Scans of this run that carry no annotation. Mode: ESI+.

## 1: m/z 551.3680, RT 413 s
167.064;77
200.104;88
200.929;81
223.132;68
245.931;97
272.123;58
279.148;68
282.045;70
323.864;74
331.295;81
341.162;74
349.200;62
349.271;64
351.219;100
359.948;70
364.254;80
366.201;58
386.942;59
409.243;61
435.370;72
548.261;83
549.380;61

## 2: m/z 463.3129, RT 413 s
163.111;56
221.111;53
242.919;49
267.111;47
270.052;80
270.105;59
302.908;62
303.097;57
305.219;46
307.184;55
322.876;55
328.876;49
336.846;51
346.254;57
375.306;51
377.191;90
379.183;60
392.848;53
406.326;53
419.179;100
433.205;54
461.256;54

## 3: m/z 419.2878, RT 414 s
112.993;90
149.091;85
153.036;76
193.044;90
221.126;58
223.913;69
254.928;100
275.092;61
275.162;92
279.157;86
281.149;85
296.164;85
300.906;90
305.136;73
311.183;71
313.896;93
323.116;75
327.834;98
359.215;83
361.285;97
379.039;81
417.277;63

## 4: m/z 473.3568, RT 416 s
124.083;74
184.889;87
200.075;72
207.069;77
223.070;74
224.062;87
253.076;77
263.118;87
277.096;66
292.238;85
310.870;82
313.159;100
330.896;79
331.102;95
331.189;67
333.217;77
336.779;79
345.239;71
358.853;67
407.847;95
415.340;72
417.269;75

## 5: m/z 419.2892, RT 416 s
101.058;41
143.113;35
150.978;41
155.151;46
161.099;56
188.924;41
193.080;39
222.115;46
261.191;100
289.926;48
293.147;50
295.199;35
296.969;40
306.245;35
338.912;44
350.197;42
359.230;41
362.273;46
371.241;33
408.116;47
417.267;37
417.297;34

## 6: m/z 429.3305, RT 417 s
123.077;36
135.117;48
144.926;27
158.964;29
182.898;31
189.020;42
201.163;31
224.900;30
237.068;45
238.931;45
242.922;26
252.915;49
311.292;100
312.300;44
313.307;35
314.834;43
317.212;47
347.136;30
347.269;50
353.202;32
371.176;29
427.207;40

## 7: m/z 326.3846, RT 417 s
131.106;13
137.053;20
159.193;17
166.992;16
169.046;11
173.038;18
186.223;14
197.083;38
220.880;14
225.118;20
226.909;19
229.942;23
233.031;14
250.944;22
256.086;12
263.138;17
263.900;14
268.299;16
287.887;14
301.137;18
309.136;14
326.380;100

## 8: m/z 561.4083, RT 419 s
205.154;77
220.940;70
240.935;79
247.103;85
271.119;58
271.319;59
278.881;95
281.066;62
288.927;65
307.152;68
315.198;62
319.879;100
321.237;83
333.196;89
349.130;73
361.187;83
365.230;80
370.881;68
377.267;64
383.262;76
405.227;76
501.323;74

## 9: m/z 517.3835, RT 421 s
123.077;82
181.051;57
189.072;97
234.120;94
243.944;55
251.085;63
255.163;64
279.084;93
301.880;73
305.174;69
306.974;87
312.146;72
334.901;100
374.207;93
375.251;60
414.874;91
444.393;54
445.249;54
447.301;64
461.303;58
514.329;63
515.329;64

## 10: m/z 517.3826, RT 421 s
134.999;96
137.102;100
174.968;68
192.945;67
233.077;62
249.178;84
262.118;67
291.977;80
300.937;67
301.130;72
310.909;74
333.239;59
348.892;68
351.170;71
352.873;78
384.834;58
436.238;58
451.516;84
463.400;88
473.289;58
515.312;75
515.376;65

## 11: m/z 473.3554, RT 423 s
122.072;69
164.073;64
172.058;69
174.029;62
223.073;43
233.155;58
255.122;50
263.192;42
268.113;66
289.066;57
305.244;42
321.087;61
325.155;46
336.882;50
344.829;74
345.151;65
360.390;68
372.854;41
415.276;47
438.994;80
443.257;100
471.303;46

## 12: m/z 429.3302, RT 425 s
97.065;60
195.099;50
256.068;60
263.232;61
269.200;75
284.916;33
292.212;33
293.939;100
294.888;64
301.148;83
302.846;82
311.298;64
312.290;42
323.872;47
345.240;63
411.437;64
423.137;32
427.224;69
427.285;51
427.331;90

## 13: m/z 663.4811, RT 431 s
135.004;80
158.964;66
203.110;66
244.096;69
301.168;73
305.247;61
307.222;80
319.193;100
349.167;61
349.874;93
377.301;95
379.186;85
462.843;63
481.826;100
510.760;63
520.870;75
533.805;61
543.179;80
550.757;80
584.739;66
611.797;88
661.510;66

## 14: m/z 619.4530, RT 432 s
133.990;100
135.004;68
197.083;52
222.133;73
226.943;75
236.137;53
252.975;55
262.927;76
362.148;73
363.115;67
376.262;52
400.955;63
412.874;77
434.862;72
438.843;49
460.863;69
462.201;65
472.786;52
479.853;60
490.809;51
587.431;52
617.446;65

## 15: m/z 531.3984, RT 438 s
163.076;60
261.114;46
262.926;100
274.911;66
282.138;60
305.136;44
305.219;61
331.226;54
339.173;58
341.125;62
348.171;57
350.954;78
359.152;45
375.259;71
380.863;40
435.311;47
443.174;42
453.231;44
457.247;43
460.782;59
475.343;40
482.385;46

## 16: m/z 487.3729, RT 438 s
161.967;55
178.910;48
197.159;59
210.072;85
225.115;68
239.091;58
240.883;85
264.910;61
277.183;48
284.876;68
287.100;68
296.106;52
341.239;59
351.256;65
354.877;74
375.144;53
376.232;100
382.881;53
406.859;58
408.788;79
412.220;52
419.179;74

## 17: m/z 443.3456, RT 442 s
123.044;43
158.964;100
179.061;36
216.185;32
220.936;57
224.939;48
244.871;45
253.152;59
255.154;31
261.133;45
278.858;46
287.097;38
288.917;47
311.299;68
315.120;39
330.100;59
331.110;41
347.169;43
359.861;40
363.927;58
405.187;38
441.290;34

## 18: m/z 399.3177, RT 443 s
97.063;72
109.100;97
113.096;85
135.050;57
145.070;84
145.185;65
150.133;100
158.962;66
172.960;51
209.084;54
238.977;87
249.068;51
262.915;75
286.992;56
287.134;85
295.178;82
301.147;53
307.864;78
316.393;90
335.882;71
338.275;69
373.176;53

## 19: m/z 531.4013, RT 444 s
113.130;12
207.106;13
226.955;16
243.947;16
269.101;14
285.067;11
293.141;11
302.056;12
327.228;9
342.870;9
365.911;8
377.274;17
380.804;10
388.850;10
399.220;7
403.310;12
430.871;10
447.836;9
487.332;7
528.456;15
529.353;11
531.394;100

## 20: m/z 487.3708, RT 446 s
165.092;75
188.916;100
206.148;72
207.135;96
218.936;88
220.935;84
242.191;91
262.892;84
282.958;86
295.148;88
313.152;91
341.247;74
349.226;100
353.109;98
362.869;82
365.866;93
398.839;84
401.339;82
410.859;96
411.295;70
461.825;82
485.353;84

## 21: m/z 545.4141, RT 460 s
134.999;100
135.055;85
191.111;68
230.926;81
253.139;85
274.911;76
290.893;56
294.864;63
324.896;71
350.924;64
356.896;50
360.892;50
368.883;98
381.290;89
393.238;69
403.159;64
433.341;44
443.207;69
460.346;58
487.276;95
494.834;61
543.342;71

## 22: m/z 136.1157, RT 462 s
94.063;7
103.050;3
106.065;19
116.004;8
120.080;15
121.088;100
121.991;3
122.094;7
134.095;15
136.115;8

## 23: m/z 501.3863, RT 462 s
158.964;80
191.100;67
201.076;64
226.949;65
268.977;68
275.198;67
296.154;67
297.254;100
311.106;65
312.117;72
314.217;81
320.118;62
324.921;70
371.218;72
390.874;84
391.290;68
442.838;68
455.861;67
456.332;71
458.328;62
458.426;62
481.197;67

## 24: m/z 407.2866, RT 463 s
105.068;14
127.110;16
135.001;25
139.008;30
169.051;17
184.952;9
191.058;17
206.900;16
223.131;10
224.915;15
270.068;11
281.172;39
282.171;30
295.152;100
296.160;18
300.830;10
317.204;10
341.820;8
362.895;16
364.911;13
389.160;11
405.215;17

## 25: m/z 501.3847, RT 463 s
158.889;60
158.972;88
159.967;52
160.832;78
167.010;64
192.939;54
195.101;100
289.215;61
299.117;73
300.878;60
316.903;67
323.227;81
324.821;70
336.119;66
359.215;72
367.870;64
412.838;54
422.865;60
457.255;58
459.245;63
471.835;54
479.312;64

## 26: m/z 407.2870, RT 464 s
123.077;90
127.110;65
132.988;100
135.013;76
150.995;68
169.051;51
184.071;63
215.066;73
224.903;70
234.894;92
235.132;61
242.928;41
265.149;62
273.181;75
281.162;46
282.175;51
295.151;82
313.163;73
317.201;59
337.083;56
348.152;92
405.299;62

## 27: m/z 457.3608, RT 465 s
136.114;89
158.962;88
197.080;65
197.122;62
231.142;62
247.062;72
261.133;83
277.202;49
313.202;60
316.897;65
320.898;54
323.223;92
331.223;85
332.216;89
342.885;58
367.871;62
369.855;63
375.244;71
387.266;49
398.231;55
417.192;69
418.775;100

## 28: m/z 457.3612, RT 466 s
129.989;44
139.074;44
161.029;65
197.072;44
208.947;66
222.905;43
229.988;42
252.130;44
279.154;60
295.206;46
311.830;41
313.207;73
331.219;100
333.225;47
335.139;52
349.160;54
354.865;48
355.026;45
387.173;40
417.254;55
454.257;40
455.254;42

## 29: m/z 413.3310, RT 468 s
109.105;73
133.103;53
139.036;81
204.887;89
215.183;94
217.108;73
217.862;80
220.937;70
222.902;94
229.934;64
271.166;59
302.188;72
312.910;73
313.205;48
323.199;100
339.232;70
371.248;59
371.660;30
371.740;42
373.315;31
378.745;50
410.722;48

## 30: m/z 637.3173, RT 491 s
119.085;11
158.964;14
226.954;21
249.153;11
267.055;15
278.881;12
281.169;11
302.887;11
308.157;12
309.126;11
335.189;12
393.086;12
395.091;12
425.251;16
433.266;12
478.807;14
525.172;15
525.231;13
576.399;12
581.240;100
581.467;15
582.240;55

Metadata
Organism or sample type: Acropora yongei
Instrument: maXis
Material: coral tissue extract
Method: C18 UPLC, positive ESI, maXis Q-TOF
Extract: 70% methanol
Project: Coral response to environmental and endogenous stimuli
